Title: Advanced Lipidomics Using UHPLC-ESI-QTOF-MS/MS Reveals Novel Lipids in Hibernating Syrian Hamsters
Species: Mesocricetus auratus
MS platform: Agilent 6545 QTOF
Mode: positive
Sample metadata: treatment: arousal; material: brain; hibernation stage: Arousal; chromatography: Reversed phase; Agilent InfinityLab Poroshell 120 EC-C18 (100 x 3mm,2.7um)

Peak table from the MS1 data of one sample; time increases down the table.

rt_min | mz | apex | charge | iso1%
18.02 | 103.956 | 2.4e3 | - | -
18.02 | 164.958 | 1.0e3 | - | -
18.02 | 330.901 | 9.7e2 | - | -
18.02 | 246.925 | 9.5e2 | - | -
18.02 | 166.916 | 5.6e2 | - | -
18.04 | 844.605 | 1.6e3 | 1 | 45
18.04 | 166.957 | 1.2e3 | - | -
18.04 | 203.223 | 1.1e3 | - | -
18.04 | 129.139 | 1.0e3 | - | -
18.04 | 818.590 | 1.0e3 | 1 | 42
18.04 | 306.853 | 1.0e3 | - | -
18.04 | 105.954 | 9.5e2 | - | -
18.04 | 147.931 | 9.3e2 | - | -
18.04 | 290.886 | 7.4e2 | - | -
18.04 | 151.121 | 6.1e2 | - | -
18.04 | 142.939 | 5.2e2 | - | -
18.05 | 106.905 | 4.6e3 | - | -
18.05 | 108.904 | 3.6e3 | - | -
18.05 | 215.223 | 1.8e3 | - | -
18.05 | 248.897 | 1.6e3 | - | -
18.05 | 149.931 | 1.1e3 | - | -
18.05 | 146.165 | 9.2e2 | - | -
18.05 | 217.202 | 6.9e2 | - | -
18.05 | 158.165 | 5.5e2 | - | -
18.10 | 227.223 | 1.6e3 | - | -
18.10 | 760.585 | 1.1e3 | 1 | 38
18.10 | 153.066 | 5.7e2 | - | -
18.10 | 372.889 | 5.3e2 | - | -
18.12 | 157.108 | 5.2e2 | - | -
18.14 | 274.914 | 6.6e2 | - | -
18.15 | 132.077 | 6.4e2 | - | -
18.17 | 137.046 | 5.3e2 | - | -
18.19 | 352.975 | 5.5e2 | - | -
18.20 | 130.050 | 7.5e2 | - | -
18.20 | 128.071 | 5.4e2 | - | -
18.25 | 164.926 | 1.3e3 | - | -
18.27 | 102.055 | 6.6e2 | - | -
18.27 | 251.186 | 5.8e2 | - | -
18.27 | 356.920 | 5.3e2 | - | -
18.35 | 192.123 | 5.4e2 | - | -
18.35 | 311.184 | 5.3e2 | - | -
18.59 | 266.139 | 5.3e2 | - | -
18.72 | 128.071 | 5.2e2 | - | -
